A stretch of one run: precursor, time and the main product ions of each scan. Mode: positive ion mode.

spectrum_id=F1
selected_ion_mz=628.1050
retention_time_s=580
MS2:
447.295   1000
117.096   903
389.256   809
175.138   714
505.333   635
563.375   550
621.419   536
99.086   457
623.398   446
625.083   427
186.128   398
624.751   385
565.359   364
448.299   358
625.414   344
410.260   324
233.176   315
87.048   310
133.092   296
439.277   295
313.201   293
507.314   286
331.213   275
391.236   275
526.346   274
333.191   270
89.064   265
449.276   265
371.242   251
$$$$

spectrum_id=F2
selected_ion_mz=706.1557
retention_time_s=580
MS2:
117.095   1000
703.135   832
133.091   778
702.797   776
703.468   721
175.136   701
447.293   575
115.080   498
505.331   452
233.178   425
157.127   421
702.459   388
87.049   347
563.373   341
621.416   327
177.119   281
99.085   276
703.799   263
419.263   254
389.252   250
371.235   240
468.295   239
477.305   237
651.432   237
535.345   233
186.128   230
637.414   225
537.328   224
679.450   214
667.424   213
564.378   212
391.236   205
527.838   203
81.036   202
567.334   200
683.422   200
$$$$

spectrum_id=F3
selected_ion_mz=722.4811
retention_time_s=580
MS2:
722.483   1000
117.095   92
157.126   87
505.332   86
175.137   76
563.378   69
447.294   64
621.417   60
679.464   60
549.353   57
99.084   57
133.091   55
389.248   54
87.050   44
491.309   41
313.202   40
404.240   40
233.179   39
115.081   39
611.358   36
331.212   36
462.279   35
607.386   35
177.117   34
520.321   34
186.127   33
144.081   32
433.269   31
437.232   30
375.235   29
669.404   28
506.336   28
215.150   28
$$$$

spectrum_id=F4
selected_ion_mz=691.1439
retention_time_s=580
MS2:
688.122   1000
688.459   892
688.789   703
117.096   684
175.135   585
157.126   351
689.450   336
689.122   335
89.065   334
133.091   309
447.291   286
233.179   244
405.249   240
99.084   239
461.289   227
563.376   226
505.332   222
410.261   208
665.445   207
419.265   206
389.252   203
377.217   196
497.323   186
87.049   184
463.288   184
477.301   181
621.413   180
403.253   175
115.080   162
667.420   155
177.115   151
446.284   150
$$$$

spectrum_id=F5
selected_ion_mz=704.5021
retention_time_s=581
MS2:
702.797   1000
702.459   773
702.127   655
117.096   544
447.294   314
175.136   311
389.247   253
679.459   212
133.090   205
563.379   197
99.085   195
115.079   193
505.334   189
313.201   175
157.127   169
621.419   164
419.259   161
498.311   152
695.459   148
439.281   141
177.117   136
607.412   136
331.209   134
375.237   125
701.436   123
355.076   121
697.438   118
567.341   117
490.311   117
651.434   116
535.344   110
195.111   107
417.258   106
681.441   106
$$$$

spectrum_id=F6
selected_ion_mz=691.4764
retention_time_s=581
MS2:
688.458   1000
117.095   839
688.787   503
688.122   486
133.090   423
691.472   385
175.137   373
389.253   371
689.452   359
447.296   354
157.127   350
87.049   347
99.085   324
233.178   263
505.332   255
689.125   238
667.422   231
177.117   220
621.419   219
448.299   216
115.080   207
89.065   204
651.433   191
679.449   191
581.353   189
535.346   186
563.379   186
681.442   186
410.261   184
449.276   183
191.133   181
419.266   181
551.342   180
609.377   178
405.244   169
463.286   164
$$$$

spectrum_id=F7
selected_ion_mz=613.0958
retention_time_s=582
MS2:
447.294   1000
389.255   874
117.095   839
611.391   775
505.340   569
175.137   561
405.245   501
579.371   499
463.289   382
331.210   381
313.203   370
610.408   354
448.300   349
388.242   345
610.068   327
87.050   317
475.306   316
388.744   314
347.202   313
446.287   313
563.376   307
446.789   302
157.127   301
521.327   298
417.263   287
504.325   287
503.321   267
610.731   249
233.174   247
371.249   247
533.342   230
$$$$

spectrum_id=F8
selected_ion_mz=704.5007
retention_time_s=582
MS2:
702.461   1000
702.127   903
702.796   844
117.095   461
447.293   364
175.137   357
389.249   341
505.335   232
683.424   207
157.126   201
563.371   201
679.460   198
621.415   194
133.090   173
99.085   172
469.291   165
678.453   160
393.210   158
233.177   148
440.265   146
556.352   143
144.081   142
411.249   140
115.080   137
177.116   126
382.227   120
567.341   119
186.127   108
157.104   107
371.239   106
701.762   103
433.280   102
498.317   99
527.833   99
$$$$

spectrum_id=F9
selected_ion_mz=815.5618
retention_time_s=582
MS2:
815.560   1000
117.095   97
447.293   93
505.335   87
175.136   80
679.461   70
621.418   69
563.375   69
389.254   61
233.178   48
737.503   47
795.541   38
99.085   35
157.107   30
186.127   30
331.211   29
157.124   27
506.336   27
622.419   26
448.302   21
680.462   21
313.200   20
115.081   20
738.506   18
813.229   18
813.564   17
564.378   17
244.169   16
429.281   16
215.147   16
273.189   15
291.220   15
796.546   15
87.049   14
206.144   14
813.083   14
$$$$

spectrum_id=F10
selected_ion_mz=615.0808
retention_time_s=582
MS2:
615.081   1000
447.296   96
389.254   90
563.380   68
117.095   68
388.249   54
463.287   49
505.332   48
446.287   48
579.375   46
157.125   44
612.396   42
347.206   37
613.141   36
233.179   35
611.882   35
371.240   33
186.128   32
533.349   31
313.200   31
115.082   31
87.048   30
175.137   29
448.301   29
405.243   29
475.307   28
564.380   28
503.314   27
475.805   26
417.265   26
$$$$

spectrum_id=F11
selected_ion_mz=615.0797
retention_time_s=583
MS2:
615.081   1000
447.289   128
563.377   110
117.094   92
389.252   87
505.336   72
175.137   69
463.289   61
313.200   54
613.139   53
417.267   50
579.375   50
446.285   49
331.211   49
380.249   43
87.049   37
613.395   37
186.126   37
405.253   36
347.199   35
99.086   35
475.308   35
359.222   34
521.330   34
351.230   34
133.089   33
448.295   32
390.257   31
233.178   31
$$$$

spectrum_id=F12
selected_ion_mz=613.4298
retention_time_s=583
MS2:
447.294   1000
611.387   945
117.095   732
611.891   688
563.376   583
505.331   582
389.253   524
157.125   480
463.295   465
175.135   409
331.212   361
186.129   353
579.360   309
610.406   309
233.178   304
564.385   300
549.357   289
446.785   285
99.086   275
475.304   273
445.278   266
448.297   265
521.331   263
115.079   258
417.259   241
133.090   237
347.204   237
409.269   225
87.049   217
$$$$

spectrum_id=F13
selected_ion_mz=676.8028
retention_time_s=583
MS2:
673.784   1000
673.446   834
117.095   676
674.120   533
175.136   513
157.126   502
505.332   499
447.293   491
99.086   430
133.090   386
233.176   324
621.419   297
563.370   275
177.115   274
674.444   271
313.201   264
186.126   260
389.254   258
468.298   243
115.079   242
425.261   234
535.341   233
396.245   225
419.263   219
623.399   215
463.291   204
361.220   203
429.282   197
439.285   196
$$$$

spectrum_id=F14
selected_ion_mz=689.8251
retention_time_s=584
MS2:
687.785   1000
687.451   979
688.123   815
117.096   645
447.289   502
505.332   488
175.136   449
133.090   417
389.252   398
679.457   395
563.373   382
621.415   309
233.178   283
157.125   279
407.223   256
177.117   237
349.185   237
476.300   234
115.080   227
418.262   202
99.085   197
186.127   193
313.200   188
581.347   177
639.384   171
686.946   161
409.269   161
622.413   152
433.275   149
157.107   148
687.195   146
664.108   144
87.048   138
$$$$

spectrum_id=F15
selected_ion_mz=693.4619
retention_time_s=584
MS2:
693.464   1000
447.292   136
117.095   133
389.246   123
505.326   114
563.371   112
690.476   109
175.135   105
691.464   86
621.418   83
679.459   77
690.975   74
87.050   60
177.118   59
133.089   59
144.082   57
157.127   57
639.394   57
186.128   57
99.085   51
418.253   51
476.301   48
89.064   47
233.178   47
564.378   45
360.217   45
115.081   44
349.186   44
592.379   43
313.199   41
622.422   41
380.251   39
407.226   39
$$$$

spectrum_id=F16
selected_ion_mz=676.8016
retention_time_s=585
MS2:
117.095   1000
673.446   847
175.137   747
505.336   703
447.291   675
563.375   641
673.780   631
157.124   529
389.247   505
133.090   451
621.415   435
396.245   367
233.177   358
89.065   358
115.079   333
99.085   310
674.124   307
313.201   269
454.282   262
653.400   258
483.304   250
433.277   245
673.104   242
331.213   238
87.049   236
371.242   236
409.272   235
595.367   233
425.269   231
667.426   231
$$$$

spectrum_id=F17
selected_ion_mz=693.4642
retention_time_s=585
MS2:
693.465   1000
389.247   147
447.291   140
563.371   119
505.328   118
117.095   112
690.471   102
175.136   99
621.415   91
679.457   82
690.976   81
476.298   70
133.090   60
639.391   58
349.184   57
331.195   56
622.421   56
691.460   55
157.110   52
157.125   52
418.258   47
233.176   46
380.246   45
144.081   43
409.267   42
433.280   40
360.212   39
371.245   39
438.295   38
407.225   37
115.079   37
448.296   36
99.086   35
313.203   34
$$$$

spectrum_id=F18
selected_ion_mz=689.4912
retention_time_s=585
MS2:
687.452   1000
687.788   941
117.096   452
447.288   365
175.136   345
505.332   319
389.251   285
563.376   219
621.410   194
679.458   185
87.049   184
133.090   153
99.084   147
686.423   136
157.127   136
349.182   132
639.393   131
115.079   126
233.174   124
418.253   124
380.247   123
663.444   122
477.305   119
448.294   118
476.296   116
663.777   114
89.066   112
186.127   106
331.211   104
686.701   101
476.801   98
581.352   97
419.259   96
534.341   96
351.228   94
407.223   93
$$$$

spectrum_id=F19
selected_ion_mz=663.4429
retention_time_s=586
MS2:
663.444   1000
117.096   125
175.137   83
389.251   80
447.292   67
157.127   61
505.332   61
563.379   55
233.177   53
621.413   53
609.380   52
661.435   52
99.085   51
133.091   47
461.286   41
177.115   40
115.079   40
607.403   37
319.174   36
377.217   36
491.316   35
186.129   35
551.346   34
435.258   34
549.354   33
506.341   33
535.342   32
351.228   32
433.277   31
623.394   31
477.304   31
405.246   31
$$$$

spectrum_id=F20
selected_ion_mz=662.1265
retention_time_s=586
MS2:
117.095   1000
505.334   535
175.137   481
659.100   475
447.295   398
233.179   396
133.089   389
658.767   379
490.311   377
621.418   374
563.375   342
389.250   320
659.438   300
115.081   293
157.127   263
519.334   263
87.049   260
651.425   237
549.360   235
433.276   232
659.779   218
461.285   216
177.116   206
493.298   206
637.412   205
403.244   204
506.336   195
535.339   195
371.242   192
99.086   191
419.264   191
609.377   185
409.267   181
$$$$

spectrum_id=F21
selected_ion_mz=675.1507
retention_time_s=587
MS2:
673.109   1000
672.775   639
673.445   558
505.335   392
447.292   382
117.096   376
389.252   337
563.377   331
175.135   313
621.419   296
157.125   238
454.284   214
653.413   195
99.085   181
425.266   178
483.304   169
595.369   160
363.202   159
496.332   155
409.264   152
133.091   151
177.115   150
115.080   146
89.064   142
570.371   138
313.200   137
233.177   136
649.437   133
541.352   131
351.232   116
371.240   110
622.420   109
433.281   107
380.249   106
$$$$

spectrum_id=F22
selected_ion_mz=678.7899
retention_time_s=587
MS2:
678.787   1000
675.950   264
675.449   233
117.095   138
447.295   133
505.335   127
389.252   126
563.378   120
676.451   118
175.135   98
621.416   94
425.261   79
363.201   61
233.179   60
157.107   59
331.210   58
483.306   58
653.414   56
454.786   55
396.243   52
483.805   51
186.128   50
409.267   49
595.364   49
313.198   48
371.239   47
380.248   46
622.426   46
87.049   46
89.064   45
99.084   45
454.283   44
512.328   44
421.240   42
448.299   42
157.125   42
$$$$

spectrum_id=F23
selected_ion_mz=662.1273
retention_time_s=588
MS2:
117.096   1000
447.295   809
389.252   729
505.334   641
563.375   632
175.135   604
659.103   569
658.768   485
461.292   445
133.090   424
621.424   419
435.256   419
432.270   412
519.333   412
659.441   402
609.390   391
115.080   375
377.216   344
551.339   340
403.251   325
233.179   299
157.106   290
157.127   289
87.050   271
491.323   268
623.398   263
186.128   256
331.211   254
99.085   240
490.318   231
467.311   227
313.203   226
$$$$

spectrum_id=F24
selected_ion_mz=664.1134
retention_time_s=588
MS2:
664.112   1000
447.292   164
117.094   129
505.335   111
389.251   100
563.377   99
621.419   97
175.137   85
461.293   78
374.229   76
432.268   71
151.090   66
186.127   59
377.216   57
233.176   56
313.202   55
177.117   55
371.240   54
99.086   51
609.380   49
351.226   48
438.291   48
87.049   46
115.079   46
467.316   45
435.254   44
490.311   44
548.358   44
622.419   43
380.247   42
433.276   41
$$$$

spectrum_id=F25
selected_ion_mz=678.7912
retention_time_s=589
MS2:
678.788   1000
675.953   199
675.450   185
447.295   148
505.338   137
621.418   127
563.373   109
389.254   104
117.096   98
186.127   95
676.449   90
175.135   88
425.261   88
380.245   80
99.085   78
653.409   78
483.306   78
133.090   76
512.324   75
313.200   74
454.286   67
331.210   66
371.246   65
541.349   60
396.243   55
595.370   53
351.226   52
564.377   52
390.256   51
157.124   47
157.109   45
144.080   44
676.949   44
409.266   44
173.101   43
115.078   42
$$$$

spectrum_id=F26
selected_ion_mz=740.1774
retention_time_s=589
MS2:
736.817   1000
737.496   1000
737.154   998
117.096   910
175.137   760
736.482   729
133.090   556
99.084   500
157.126   490
115.079   433
447.293   374
177.114   359
621.422   327
389.250   321
695.450   321
233.177   316
89.065   298
737.819   277
549.358   270
723.483   268
738.510   254
87.049   249
637.409   248
186.129   241
711.451   241
679.455   236
505.320   223
433.280   216
738.152   215
563.375   213
491.309   203
697.436   200
651.427   195
709.470   195
665.443   194
460.298   191
$$$$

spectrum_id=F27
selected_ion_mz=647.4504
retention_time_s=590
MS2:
117.095   1000
389.253   906
447.292   859
505.335   712
175.135   698
563.375   639
621.419   606
644.095   587
449.271   583
644.433   570
99.084   478
391.232   455
233.178   448
157.126   443
439.279   431
623.398   422
410.258   387
468.302   383
507.310   378
371.244   361
331.212   353
133.091   352
186.128   350
565.357   348
380.246   347
115.080   324
313.202   318
177.116   310
644.765   298
405.247   292
433.274   291
448.296   291
$$$$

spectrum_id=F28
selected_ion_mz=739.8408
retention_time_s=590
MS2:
736.483   1000
736.822   988
737.152   737
737.494   720
117.095   707
175.135   670
736.150   600
157.126   534
505.334   384
99.085   371
133.090   369
233.178   362
563.374   349
87.049   344
447.292   333
621.418   317
115.080   282
433.271   265
177.116   262
737.820   233
727.443   220
607.394   207
491.310   203
144.080   199
549.353   199
462.283   195
593.387   194
665.435   194
679.452   193
389.246   183
166.095   177
477.304   170
157.105   164
393.210   162
404.239   156
541.345   153
$$$$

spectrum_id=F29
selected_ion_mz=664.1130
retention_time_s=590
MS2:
664.113   1000
505.336   173
117.096   153
447.292   150
389.254   146
175.136   117
621.416   91
133.090   83
432.269   77
563.378   77
99.085   74
609.380   72
519.335   72
461.294   68
374.231   67
403.250   66
377.216   66
409.262   64
435.258   63
371.243   60
380.244   59
313.198   59
438.288   58
157.125   55
233.179   51
490.314   50
157.109   48
661.456   45
115.078   44
490.817   44
622.424   44
403.752   42
429.285   42
$$$$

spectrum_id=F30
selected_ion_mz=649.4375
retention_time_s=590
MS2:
649.437   1000
117.095   122
447.290   115
505.334   101
389.252   95
175.137   91
621.418   82
647.429   81
563.381   76
439.278   75
410.259   71
449.274   65
468.302   60
497.318   60
313.200   59
646.426   57
380.243   55
381.237   55
623.406   52
439.780   49
438.287   49
333.187   48
186.128   47
233.177   44
391.236   43
115.080   42
448.296   41
622.416   41
507.316   41
506.337   40
526.350   39
157.124   38
331.209   38
565.354   37
409.269   37
$$$$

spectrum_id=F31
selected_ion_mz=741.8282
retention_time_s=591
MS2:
741.826   1000
117.094   96
447.294   72
133.090   70
175.136   62
99.085   59
621.418   58
157.126   56
433.273   51
115.079   51
389.249   47
505.332   47
679.462   44
89.064   43
607.392   42
578.365   41
563.375   40
233.179   39
437.236   39
739.497   33
737.504   33
738.502   32
549.846   32
166.095   32
404.236   31
549.347   31
462.280   30
331.211   30
87.048   29
611.365   29
491.315   29
665.432   28
709.469   28
393.216   28
623.406   27
255.160   26
$$$$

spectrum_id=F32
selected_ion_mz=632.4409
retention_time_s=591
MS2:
117.095   1000
389.252   916
447.294   908
629.419   853
505.331   822
563.373   725
621.420   699
175.137   647
521.331   601
405.246   600
133.090   544
579.375   541
331.209   509
87.049   476
630.091   468
463.285   458
629.752   424
475.305   420
388.242   397
99.085   358
157.106   334
89.063   321
313.197   309
108.092   306
233.177   306
446.789   303
503.317   299
417.267   283
446.287   282
$$$$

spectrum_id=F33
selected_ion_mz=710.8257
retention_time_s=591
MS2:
707.803   1000
707.471   823
708.138   549
117.096   542
175.137   500
133.091   416
708.471   322
233.175   322
157.125   312
87.050   310
115.080   301
99.086   282
463.291   260
439.277   236
621.421   232
707.128   228
695.451   213
477.305   211
708.799   211
389.248   206
403.247   205
449.273   202
505.332   195
447.286   191
593.386   190
563.371   189
565.357   177
549.363   177
177.118   172
417.264   171
391.236   170
405.243   169
595.363   167
89.066   166
291.219   161
446.281   156
$$$$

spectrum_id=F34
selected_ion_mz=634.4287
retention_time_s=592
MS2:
634.429   1000
631.414   164
631.665   111
631.916   95
447.293   83
505.335   71
632.164   65
389.254   59
175.136   57
621.415   53
117.094   47
446.287   47
417.266   45
99.086   42
579.372   42
475.307   42
347.204   42
504.329   40
405.243   38
563.374   38
388.247   35
632.418   34
475.812   33
157.126   32
521.331   32
331.210   31
313.202   29
157.108   28
133.091   28
371.242   28
233.177   26
622.418   25
409.272   25
359.229   24
448.300   23
$$$$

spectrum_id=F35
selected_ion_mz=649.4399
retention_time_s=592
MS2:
649.437   1000
447.292   144
389.252   134
505.336   122
563.377   98
621.420   93
175.137   73
313.203   73
497.321   72
117.095   72
439.281   68
410.257   63
647.437   63
468.298   62
381.238   59
449.274   58
333.191   57
438.286   57
380.247   56
233.177   54
623.396   53
99.086   51
497.821   51
646.427   51
526.341   50
565.354   49
584.386   47
409.268   46
506.340   46
177.116   44
503.323   43
157.124   41
157.110   41
87.050   40
391.231   40
186.128   39
$$$$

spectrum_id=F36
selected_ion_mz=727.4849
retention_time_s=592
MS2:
727.487   1000
117.095   109
175.137   104
447.295   95
621.416   77
505.330   76
157.126   76
133.090   72
87.050   69
563.375   69
389.252   64
679.461   62
556.356   53
498.312   50
115.080   49
99.085   46
380.247   44
371.242   43
177.117   43
724.495   41
614.397   40
81.037   40
527.331   39
665.445   39
440.269   39
157.108   39
166.093   38
683.418   38
469.290   36
393.212   36
375.231   35
564.379   35
411.254   34
585.371   34
$$$$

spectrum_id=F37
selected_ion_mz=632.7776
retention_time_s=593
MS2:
117.096   1000
447.293   848
389.251   766
175.136   688
505.337   627
563.378   545
621.420   528
446.288   514
463.286   442
521.331   426
313.200   416
579.371   366
380.245   331
564.380   330
417.264   322
405.246   310
115.080   284
475.307   281
331.210   257
233.179   252
506.341   241
388.244   235
133.090   234
157.128   228
347.205   222
438.296   222
629.753   219
504.326   213
504.832   211
533.354   211
$$$$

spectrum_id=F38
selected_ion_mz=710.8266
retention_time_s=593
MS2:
117.096   1000
707.472   993
707.804   985
175.137   723
115.081   640
707.136   611
505.331   603
233.178   586
679.461   525
447.292   521
389.251   502
621.421   500
708.470   494
133.090   480
708.145   471
563.373   427
419.263   420
89.066   388
177.116   385
99.086   365
157.127   361
433.281   341
461.293   329
349.183   303
665.445   290
371.241   285
639.396   280
87.050   276
535.342   256
493.299   255
483.307   247
581.346   238
477.304   231
593.386   230
418.259   224
$$$$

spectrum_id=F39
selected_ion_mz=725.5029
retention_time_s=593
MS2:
722.143   1000
721.804   792
117.095   757
722.481   653
175.136   624
505.333   591
447.296   544
233.178   484
679.459   451
389.253   440
133.090   420
621.418   400
563.375   366
99.086   361
722.807   348
157.126   321
393.211   266
683.422   261
87.050   253
115.079   245
448.299   233
723.480   228
440.265   227
177.117   225
331.210   213
411.250   206
469.291   203
625.374   201
567.337   189
313.200   184
382.225   181
556.854   180
166.095   172
564.371   171
519.340   171
527.337   168
$$$$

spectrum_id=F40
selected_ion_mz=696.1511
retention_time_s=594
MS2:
693.130   1000
692.794   857
117.096   766
693.465   707
175.137   613
693.795   573
233.177   438
447.294   413
99.086   412
505.334   408
87.048   407
157.126   407
133.090   366
115.079   332
177.116   296
679.464   292
694.122   278
535.346   269
621.420   251
389.251   244
637.419   244
563.377   242
651.432   239
692.457   233
477.304   232
607.407   228
419.263   226
405.249   226
391.234   211
497.316   199
593.385   199
449.271   194
$$$$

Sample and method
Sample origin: Mus musculus
Instrument: impact
Preparation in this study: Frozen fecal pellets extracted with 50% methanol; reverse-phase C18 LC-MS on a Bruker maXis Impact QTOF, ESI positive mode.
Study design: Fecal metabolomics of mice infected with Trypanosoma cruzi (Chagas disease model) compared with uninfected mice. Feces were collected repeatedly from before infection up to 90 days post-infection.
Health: healthy
Latitude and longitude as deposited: 32.84 N, 117.26 W
Time: day 10 post-infection
Treatment: uninfected control
Material: feces
Extract: 50% methanol
Infection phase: post
Method: LC-MS C18 positive ESI, maXis Impact
